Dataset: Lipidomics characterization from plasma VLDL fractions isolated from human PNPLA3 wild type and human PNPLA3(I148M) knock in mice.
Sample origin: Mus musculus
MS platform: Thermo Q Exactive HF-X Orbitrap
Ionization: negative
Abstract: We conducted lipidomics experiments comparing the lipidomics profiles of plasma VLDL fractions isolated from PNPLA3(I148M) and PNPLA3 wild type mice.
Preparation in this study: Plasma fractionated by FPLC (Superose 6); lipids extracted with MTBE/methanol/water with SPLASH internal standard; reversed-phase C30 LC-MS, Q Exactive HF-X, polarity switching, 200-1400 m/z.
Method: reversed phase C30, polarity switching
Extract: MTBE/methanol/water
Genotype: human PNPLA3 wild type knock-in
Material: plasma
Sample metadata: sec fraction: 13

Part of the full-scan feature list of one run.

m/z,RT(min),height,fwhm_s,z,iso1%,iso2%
762.604,15.67,7.7e4,11,-,-,-
278.111,15.67,7.6e4,16,-,-,-
237.931,15.67,7.4e4,7,-,-,-
536.864,15.69,9.6e4,31,-,-,-
701.585,15.69,8.5e4,36,-,-,-
814.601,15.69,8.3e4,48,-,-,-
499.436,15.69,7.5e4,25,-,-,-
225.897,15.70,9.6e4,14,-,-,-
317.966,15.70,7.7e4,25,-,-,-
468.451,15.70,5.1e4,12,-,-,-
249.116,15.72,8.2e4,13,-,-,-
231.048,15.72,7.4e4,54,-,-,-
362.941,15.73,6.9e4,28,-,-,-
306.919,15.73,5.5e4,5,-,-,-
920.951,15.73,5.2e4,8,-,-,-
229.108,15.73,4.9e4,19,-,-,-
249.120,15.76,9.6e4,7,-,-,-
247.795,15.76,7.4e4,18,-,-,-
219.098,15.76,5.9e4,25,-,-,-
753.576,15.78,8.1e4,5,-,-,-
454.436,15.78,5.6e4,7,-,-,-
685.590,15.81,1.3e5,13,-,-,-
552.942,15.82,7.7e4,150,-,-,-
249.964,15.84,1.6e5,19,-,-,-
231.110,15.84,7.1e4,12,-,-,-
372.127,15.85,6.7e4,5,-,-,-
212.911,15.87,2.0e5,5,-,-,-
832.608,15.87,1.2e5,9,-,-,-
292.090,15.87,7.2e4,15,-,-,-
413.090,15.87,7.1e4,9,-,-,-
288.936,15.87,7.0e4,19,-,-,-
287.069,15.88,9.4e4,49,-,-,-
414.125,15.88,8.4e4,10,-,-,-
386.130,15.88,8.0e4,19,-,-,-
719.588,15.88,7.9e4,12,-,-,-
355.087,15.88,7.4e4,16,-,-,-
624.859,15.90,1.1e5,35,-,-,-
492.856,15.90,9.3e4,6,-,-,-
443.151,15.91,8.6e4,33,-,-,-
770.961,15.91,6.8e4,16,-,-,-
658.820,15.91,6.7e4,7,-,-,-
568.893,15.93,1.1e5,16,-,-,-
640.810,15.93,8.1e4,21,-,-,-
652.828,15.93,7.1e4,6,-,-,-
346.998,15.93,6.4e4,4,-,-,-
456.898,15.93,5.6e4,16,-,-,-
249.964,15.94,1.9e5,9,-,-,-
554.874,15.94,9.6e4,23,-,-,-
550.880,15.94,8.6e4,43,-,-,-
245.989,15.94,7.2e4,7,-,-,-
514.922,15.94,6.1e4,13,-,-,-
458.895,15.94,5.7e4,10,-,-,-
249.014,15.96,1.2e5,14,-,-,-
455.152,15.96,9.0e4,56,-,-,-
300.082,15.96,8.4e4,31,-,-,-
301.525,15.96,7.8e4,43,-,-,-
203.060,15.96,7.8e4,16,-,-,-
709.647,15.97,9.5e4,20,-,-,-
582.882,15.97,7.9e4,20,-,-,-
224.974,15.98,1.4e5,22,-,-,-
290.119,15.98,1.1e5,42,-,-,-
550.945,16.00,9.5e4,28,-,-,-
642.807,16.00,8.8e4,20,-,-,-
329.158,16.00,7.9e4,11,-,-,-
259.936,16.00,7.7e4,23,-,-,-
534.931,16.00,6.3e4,14,-,-,-
509.494,16.02,1.0e5,47,-,-,-
616.870,16.02,6.4e4,10,-,-,-
350.867,16.03,8.5e4,27,-,-,-
484.955,16.03,7.5e4,21,-,-,-
610.843,16.03,5.7e4,4,-,-,-
230.097,16.03,5.7e4,16,-,-,-
249.023,16.05,1.8e5,45,-,-,-
582.909,16.05,8.5e4,74,-,-,-
288.936,16.05,7.0e4,19,-,-,-
701.585,16.06,8.6e4,11,-,-,-
262.990,16.06,8.2e4,37,-,-,-
652.829,16.07,1.0e5,27,-,-,-
399.960,16.07,7.1e4,9,-,-,-
236.106,16.07,6.8e4,13,-,-,-
248.831,16.09,9.7e4,7,-,-,-
239.903,16.09,8.2e4,6,-,-,-
247.795,16.09,6.6e4,8,-,-,-
452.923,16.10,1.8e5,18,-,-,-
249.964,16.10,1.4e5,27,-,-,-
249.117,16.12,9.5e4,20,-,-,-
844.949,16.12,5.5e4,7,-,-,-
306.919,16.13,7.3e4,32,-,-,-
357.116,16.15,9.9e4,18,-,-,-
499.436,16.15,8.1e4,9,-,-,-
458.895,16.15,7.2e4,8,-,-,-
1029.872,16.15,5.8e4,10,-,-,-
342.053,16.15,5.5e4,7,-,-,-
249.214,16.16,9.6e4,28,-,-,-
346.997,16.16,8.0e4,16,-,-,-
331.113,16.16,6.2e4,4,-,-,-
439.416,16.18,1.6e5,58,-,-,-
677.546,16.18,1.2e5,7,-,-,-
609.559,16.18,1.1e5,8,-,-,-
514.922,16.18,6.3e4,6,-,-,-
638.813,16.18,6.1e4,8,-,-,-
311.169,16.19,9.5e4,17,-,-,-
536.864,16.19,8.6e4,11,-,-,-
523.509,16.19,7.0e4,11,-,-,-
484.955,16.19,6.5e4,13,-,-,-
840.946,16.19,6.5e4,14,-,-,-
278.111,16.21,8.9e4,40,-,-,-
247.794,16.21,7.9e4,8,-,-,-
539.505,16.22,9.1e4,8,-,-,-
743.596,16.22,7.7e4,6,-,-,-
260.916,16.22,7.4e4,28,-,-,-
238.008,16.24,8.5e4,18,-,-,-
690.956,16.25,8.4e4,19,-,-,-
315.082,16.25,7.5e4,10,-,-,-
514.893,16.27,1.1e5,62,-,-,-
224.970,16.28,1.3e5,13,-,-,-
362.941,16.30,9.2e4,59,-,-,-
249.117,16.30,8.8e4,24,-,-,-
247.984,16.30,5.8e4,5,-,-,-
232.932,16.31,1.2e5,30,-,-,-
312.911,16.31,1.0e5,8,-,-,-
235.919,16.31,9.2e4,46,-,-,-
317.966,16.31,8.5e4,19,-,-,-
209.927,16.31,6.9e4,37,-,-,-
231.110,16.32,7.6e4,62,-,-,-
540.858,16.32,7.3e4,17,-,-,-
920.950,16.32,5.0e4,9,-,-,-
248.827,16.34,7.7e4,8,-,-,-
500.906,16.34,6.2e4,11,-,-,-
762.602,16.35,8.2e4,10,-,-,-
468.451,16.37,8.1e4,30,-,-,-
358.087,16.37,6.8e4,5,-,-,-
1029.872,16.38,6.2e4,16,-,-,-
249.010,16.40,1.8e5,6,-,-,-
454.436,16.40,7.1e4,11,-,-,-
249.120,16.41,8.2e4,17,-,-,-
634.881,16.41,5.9e4,13,-,-,-
262.989,16.43,7.5e4,11,-,-,-
414.125,16.43,7.3e4,18,-,-,-
230.097,16.43,6.9e4,12,-,-,-
458.894,16.43,6.9e4,8,-,-,-
304.914,16.44,1.1e5,75,-,-,-
280.090,16.44,9.1e4,67,-,-,-
372.127,16.44,7.5e4,19,-,-,-
358.900,16.44,6.4e4,6,-,-,-
290.120,16.46,8.8e4,32,-,-,-
709.647,16.46,7.9e4,9,-,-,-
346.997,16.46,5.4e4,7,-,-,-
241.095,16.46,5.0e4,7,-,-,-
536.864,16.47,1.1e5,25,-,-,-
358.087,16.49,8.6e4,21,-,-,-
393.943,16.49,6.8e4,8,-,-,-
212.965,16.49,5.0e4,15,-,-,-
246.978,16.49,4.7e4,9,-,-,-
248.937,16.50,1.5e5,10,-,-,-
292.090,16.50,5.7e4,9,-,-,-
312.911,16.53,9.9e4,11,-,-,-
218.078,16.53,8.5e4,31,-,-,-
203.060,16.55,8.9e4,24,-,-,-
762.602,16.55,7.8e4,8,-,-,-
550.880,16.55,7.7e4,9,-,-,-
642.807,16.55,7.5e4,11,-,-,-
301.525,16.55,6.5e4,30,-,-,-
224.974,16.56,1.5e5,26,-,-,-
357.153,16.56,8.4e4,47,-,-,-
582.882,16.56,8.2e4,24,-,-,-
249.964,16.57,1.7e5,30,-,-,-
467.948,16.57,6.8e4,5,-,-,-
212.988,16.57,5.5e4,7,-,-,-
311.169,16.59,1.0e5,13,-,-,-
616.870,16.59,6.8e4,11,-,-,-
534.932,16.59,6.0e4,5,-,-,-
285.909,16.61,1.1e5,82,-,-,-
756.945,16.61,1.0e5,31,-,-,-
225.897,16.61,1.0e5,19,-,-,-
232.932,16.61,7.5e4,14,-,-,-
288.937,16.61,6.3e4,6,-,-,-
248.827,16.62,9.6e4,14,-,-,-
250.161,16.64,9.5e4,28,-,-,-
259.936,16.64,8.2e4,15,-,-,-
690.956,16.65,6.5e4,16,-,-,-
227.028,16.66,8.4e4,32,-,-,-
350.868,16.66,7.9e4,5,-,-,-
590.898,16.66,5.8e4,12,-,-,-
656.823,16.68,1.3e5,83,-,-,-
425.400,16.68,6.1e4,15,-,-,-
328.904,16.68,5.5e4,13,-,-,-
413.090,16.69,6.7e4,16,-,-,-
249.119,16.71,8.1e4,27,-,-,-
482.467,16.71,7.2e4,16,-,-,-
287.070,16.71,7.2e4,12,-,-,-
342.054,16.71,5.6e4,6,-,-,-
400.109,16.71,5.5e4,4,-,-,-
249.009,16.74,1.6e5,25,-,-,-
523.510,16.74,1.0e5,37,-,-,-
238.008,16.75,1.1e5,32,-,-,-
317.097,16.77,1.1e5,24,-,-,-
709.647,16.77,1.0e5,12,-,-,-
371.902,16.77,8.2e4,31,-,-,-
325.184,16.78,1.0e5,74,-,-,-
468.451,16.78,9.8e4,11,-,-,-
262.990,16.78,9.3e4,37,-,-,-
248.826,16.78,7.7e4,6,-,-,-
248.937,16.80,1.6e5,14,-,-,-
259.936,16.80,8.7e4,26,-,-,-
454.436,16.80,8.4e4,7,-,-,-
248.949,16.81,1.6e5,7,-,-,-
640.810,16.81,6.3e4,27,-,-,-
455.411,16.81,5.9e4,12,-,-,-
455.151,16.83,9.1e4,32,-,-,-
701.585,16.84,8.6e4,40,-,-,-
414.125,16.84,5.7e4,4,-,-,-
339.905,16.86,8.9e4,8,-,-,-
484.955,16.86,8.3e4,14,-,-,-
372.128,16.86,7.5e4,5,-,-,-
306.919,16.86,7.1e4,5,-,-,-
500.907,16.86,6.0e4,12,-,-,-
288.936,16.87,7.6e4,11,-,-,-
762.602,16.89,9.6e4,23,-,-,-
399.960,16.89,8.3e4,9,-,-,-
325.956,16.89,6.2e4,8,-,-,-
232.932,16.90,1.0e5,11,-,-,-
260.916,16.90,7.7e4,19,-,-,-
556.872,16.90,6.2e4,6,-,-,-
466.945,16.92,7.3e4,13,-,-,-
249.964,16.93,1.6e5,4,-,-,-
357.153,16.93,1.0e5,10,-,-,-
536.864,16.93,9.4e4,8,-,-,-
278.111,16.93,8.4e4,37,-,-,-
248.949,16.96,2.1e5,5,-,-,-
857.676,16.97,1.6e5,10,1,62,-
484.955,16.97,8.9e4,6,-,-,-
266.910,16.97,7.7e4,29,-,-,-
224.972,16.99,1.6e5,39,-,-,-
248.730,16.99,1.4e5,55,-,-,-
358.899,16.99,1.1e5,5,-,-,-
239.903,16.99,9.5e4,12,-,-,-
248.830,16.99,9.2e4,23,-,-,-
317.965,16.99,8.6e4,16,-,-,-
227.028,16.99,8.5e4,19,-,-,-
225.897,16.99,7.7e4,14,-,-,-
230.041,16.99,7.6e4,54,-,-,-
209.154,16.99,7.1e4,36,-,-,-
439.890,16.99,6.3e4,5,-,-,-
690.955,16.99,5.7e4,4,-,-,-
372.127,17.00,1.0e5,20,-,-,-
770.961,17.02,1.1e5,49,-,-,-
362.941,17.02,8.3e4,25,-,-,-
208.073,17.02,8.2e4,83,-,-,-
247.983,17.02,7.2e4,12,-,-,-
399.960,17.02,6.7e4,5,-,-,-
374.907,17.02,6.3e4,9,-,-,-
367.907,17.02,5.5e4,11,-,-,-
551.542,17.02,4.8e4,5,-,-,-
358.087,17.04,8.6e4,13,-,-,-
500.907,17.04,8.5e4,11,-,-,-
203.060,17.04,6.3e4,12,-,-,-
443.151,17.05,8.5e4,49,-,-,-
550.945,17.06,9.3e4,53,-,-,-
552.942,17.06,8.4e4,23,-,-,-
301.526,17.06,6.3e4,11,-,-,-
731.622,17.08,1.2e5,33,-,-,-
238.008,17.08,8.8e4,76,-,-,-
736.585,17.08,6.1e4,10,-,-,-
693.653,17.09,1.5e5,8,-,-,-
703.592,17.09,8.3e4,9,-,-,-
656.885,17.09,5.2e4,6,-,-,-
250.160,17.11,9.4e4,35,-,-,-
235.919,17.11,8.4e4,35,-,-,-
371.902,17.11,8.1e4,16,-,-,-
583.531,17.11,7.6e4,21,-,-,-
642.807,17.12,7.6e4,7,-,-,-
386.130,17.12,6.4e4,6,-,-,-
756.945,17.14,9.0e4,15,-,-,-
471.943,17.14,4.9e4,6,-,-,-
267.068,17.17,1.1e5,54,-,-,-
568.893,17.17,1.1e5,156,-,-,-
468.451,17.17,6.9e4,12,-,-,-
640.810,17.17,6.0e4,8,-,-,-
831.662,17.18,1.0e5,6,-,-,-
425.400,17.18,8.6e4,8,-,-,-
582.882,17.18,7.8e4,16,-,-,-
1029.873,17.18,7.0e4,5,-,-,-
369.103,17.20,1.0e5,150,-,-,-
413.090,17.20,7.7e4,9,-,-,-
840.946,17.21,1.0e5,69,-,-,-
249.117,17.21,9.2e4,18,-,-,-
701.585,17.21,8.3e4,41,-,-,-
439.889,17.21,6.8e4,11,-,-,-
690.955,17.21,6.8e4,9,-,-,-
219.098,17.23,7.3e4,16,-,-,-
736.586,17.23,6.3e4,4,-,-,-
793.629,17.23,5.7e4,16,-,-,-
352.854,17.24,1.2e5,7,-,-,-
300.082,17.24,1.1e5,68,-,-,-
228.905,17.24,9.2e4,9,-,-,-
248.827,17.24,8.2e4,15,-,-,-
472.936,17.24,7.9e4,5,-,-,-
209.927,17.24,6.1e4,12,-,-,-
743.595,17.27,8.1e4,6,-,-,-
536.864,17.29,8.0e4,15,-,-,-
235.919,17.29,7.6e4,17,-,-,-
496.483,17.30,6.2e4,19,-,-,-
656.823,17.32,1.0e5,27,-,-,-
259.936,17.32,7.9e4,11,-,-,-
264.934,17.32,7.7e4,11,-,-,-
230.098,17.32,7.2e4,22,-,-,-
430.929,17.32,5.1e4,7,-,-,-
497.459,17.33,7.2e4,4,-,-,-
371.901,17.33,6.9e4,9,-,-,-
551.541,17.33,6.3e4,7,-,-,-
313.047,17.35,6.4e4,26,-,-,-
525.490,17.35,5.9e4,4,-,-,-
709.647,17.36,8.4e4,31,-,-,-
455.412,17.36,5.5e4,4,-,-,-
248.730,17.37,1.3e5,8,-,-,-
567.536,17.37,9.0e4,20,-,-,-
306.919,17.37,8.8e4,26,-,-,-
640.810,17.37,6.3e4,6,-,-,-
507.208,17.39,1.1e5,57,-,-,-
208.073,17.39,7.6e4,9,-,-,-
482.957,17.40,1.1e5,27,-,-,-
262.990,17.40,8.1e4,14,-,-,-
248.937,17.42,1.5e5,13,-,-,-
616.870,17.42,6.2e4,6,-,-,-
467.948,17.42,5.9e4,11,-,-,-
358.086,17.43,8.9e4,9,-,-,-
228.905,17.43,7.9e4,11,-,-,-
634.882,17.43,5.8e4,12,-,-,-
248.830,17.46,1.0e5,26,-,-,-
339.905,17.46,7.8e4,38,-,-,-
582.909,17.46,7.3e4,11,-,-,-
325.956,17.46,7.0e4,11,-,-,-
510.499,17.46,6.3e4,5,-,-,-
467.447,17.48,2.1e5,97,-,-,-
249.120,17.48,8.0e4,9,-,-,-
690.955,17.48,7.2e4,15,-,-,-
454.436,17.48,7.0e4,9,-,-,-
247.794,17.49,9.2e4,35,-,-,-
550.880,17.49,8.7e4,72,-,-,-
610.843,17.49,8.2e4,15,-,-,-
328.904,17.51,6.0e4,8,-,-,-
528.470,17.52,8.4e4,18,-,-,-
709.647,17.52,8.4e4,22,-,-,-
425.400,17.52,6.3e4,11,-,-,-
203.021,17.54,8.2e4,7,-,-,-
314.109,17.54,5.8e4,9,-,-,-
248.730,17.55,1.3e5,12,-,-,-
511.474,17.57,1.4e5,87,-,-,-
421.943,17.57,6.0e4,8,-,-,-
249.214,17.58,9.3e4,12,-,-,-
550.945,17.59,8.4e4,18,-,-,-
300.082,17.59,6.2e4,8,-,-,-
457.167,17.59,6.1e4,8,-,-,-
224.976,17.61,1.4e5,16,-,-,-
202.918,17.61,1.2e5,18,-,-,-
762.603,17.61,9.2e4,27,-,-,-
344.091,17.61,7.3e4,20,-,-,-
249.220,17.61,5.4e4,6,-,-,-
232.932,17.62,1.6e5,19,-,-,-
228.905,17.62,1.2e5,18,-,-,-
329.158,17.62,1.1e5,26,-,-,-
304.914,17.62,8.7e4,24,-,-,-
551.541,17.62,8.4e4,7,-,-,-
642.807,17.62,7.3e4,21,-,-,-
428.102,17.62,5.8e4,9,-,-,-
983.839,17.64,1.4e5,4,-,-,-
260.916,17.64,1.1e5,33,-,-,-
536.864,17.64,8.8e4,32,-,-,-
328.904,17.64,6.4e4,7,-,-,-
560.877,17.65,7.7e4,8,-,-,-
257.125,17.65,6.5e4,20,-,-,-
616.870,17.65,6.3e4,6,-,-,-
262.990,17.67,9.2e4,13,-,-,-
342.053,17.67,7.9e4,14,-,-,-
482.958,17.67,7.7e4,29,-,-,-
262.124,17.67,5.9e4,6,-,-,-
758.942,17.68,7.9e4,11,-,-,-
793.630,17.68,7.4e4,12,-,-,-
248.936,17.70,1.2e5,12,-,-,-
218.078,17.70,9.2e4,41,-,-,-
357.117,17.71,9.3e4,6,-,-,-
610.842,17.71,8.0e4,16,-,-,-
556.502,17.71,7.9e4,11,-,-,-
236.930,17.73,1.3e5,35,-,-,-
250.161,17.73,8.5e4,43,-,-,-
317.966,17.73,8.4e4,20,-,-,-
244.106,17.73,6.2e4,8,-,-,-
287.070,17.74,1.3e5,72,-,-,-
247.794,17.76,8.2e4,15,-,-,-
203.060,17.76,7.7e4,10,-,-,-
225.897,17.77,1.0e5,24,-,-,-
375.164,17.77,6.2e4,15,-,-,-
249.214,17.78,9.8e4,6,-,-,-
468.451,17.78,8.8e4,15,-,-,-
428.102,17.78,7.8e4,9,-,-,-
552.942,17.78,6.7e4,25,-,-,-
427.157,17.78,6.1e4,15,-,-,-
654.826,17.80,1.0e5,98,-,-,-
278.111,17.80,1.0e5,21,-,-,-
